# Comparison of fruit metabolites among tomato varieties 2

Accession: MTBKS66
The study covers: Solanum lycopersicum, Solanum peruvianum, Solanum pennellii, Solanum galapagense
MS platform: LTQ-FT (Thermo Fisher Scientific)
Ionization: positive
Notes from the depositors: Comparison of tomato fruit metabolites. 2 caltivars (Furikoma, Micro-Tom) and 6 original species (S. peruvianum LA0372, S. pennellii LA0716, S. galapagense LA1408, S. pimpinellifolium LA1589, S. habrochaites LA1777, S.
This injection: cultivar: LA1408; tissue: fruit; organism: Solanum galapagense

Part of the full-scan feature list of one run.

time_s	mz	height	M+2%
332	609.242	1.1e4	-
332	1080.892	9.3e3	-
332	1219.569	8.6e3	-
332	1102.664	7.9e3	-
332	309.986	5.1e3	-
334	843.459	6.1e3	-
336	610.297	1.8e4	-
336	611.278	1.0e4	-
338	267.951	5.5e4	-
338	308.005	2.5e4	-
338	819.922	6.4e3	-
343	415.450	1.5e4	-
343	376.034	8.9e3	-
343	1101.625	6.2e3	-
345	818.418	7.4e4	-
345	265.954	6.8e4	-
345	553.267	6.0e4	-
345	267.952	5.9e4	-
345	378.038	5.3e4	-
345	540.615	2.5e4	-
345	1118.736	1.3e4	-
345	625.284	8.4e3	-
348	236.184	1.9e4	-
348	1218.588	9.7e3	-
348	1361.298	6.5e3	-
348	811.450	3.8e3	-
350	309.988	4.8e3	-
352	1123.700	2.4e4	-
352	810.880	1.1e4	-
353	609.241	9.5e3	-
353	1360.780	5.7e3	-
355	821.415	5.7e3	-
357	579.272	7.3e3	-
360	821.403	6.7e3	-
362	265.955	5.3e4	-
362	610.244	4.9e3	-
364	309.995	5.7e4	-
364	553.932	1.0e4	-
364	553.253	6.0e3	-
371	361.134	4.8e4	-
373	1103.707	1.5e4	-
375	505.185	1.5e4	-
376	487.159	6.9e4	-
376	289.092	6.5e4	-
376	505.169	4.3e4	-
376	385.171	3.8e4	-
376	679.230	3.6e4	-
376	145.049	2.0e4	-
376	204.088	1.8e4	-
378	811.273	5.6e4	-
378	326.120	4.9e4	-
378	649.230	4.9e4	-
378	355.124	4.1e4	-
378	325.101	3.7e4	-
378	273.076	3.5e4	-
378	451.145	2.7e4	-
378	525.122	2.4e4	-
378	973.328	1.8e4	-
380	325.122	5.3e4	-
380	384.150	4.8e4	-
380	829.283	2.8e4	-
380	487.174	1.8e4	-
380	342.140	1.8e4	-
380	325.130	1.3e4	-
381	222.097	5.3e4	-
381	360.150	5.3e4	-
381	234.097	3.6e4	-
381	219.027	3.4e4	-
381	307.102	3.4e4	-
381	667.217	2.1e4	-
381	363.069	1.9e4	-
383	168.066	2.7e4	-
383	145.050	2.3e4	-
385	249.206	4.6e4	-
386	503.208	3.5e4	-
386	1495.781	1.8e4	-
386	380.027	9.1e3	-
388	380.032	6.3e4	-
388	285.118	4.3e4	-
388	441.100	2.4e4	-
389	783.214	4.2e4	-
391	157.097	8.0e4	-
391	1065.309	3.7e4	-
393	800.301	7.9e4	-
393	364.269	5.6e4	-
393	847.290	4.1e4	-
393	449.150	3.7e4	-
393	431.139	2.7e4	-
393	296.134	2.4e4	-
393	491.179	1.2e4	-
393	376.042	1.1e4	-
393	810.375	9.9e3	-
394	377.041	4.1e4	-
394	1142.417	3.5e4	-
394	1044.378	3.4e4	-
394	251.076	2.7e4	-
394	611.202	2.4e4	-
396	702.265	6.9e4	-
396	523.186	5.1e4	-
396	610.200	2.6e4	-
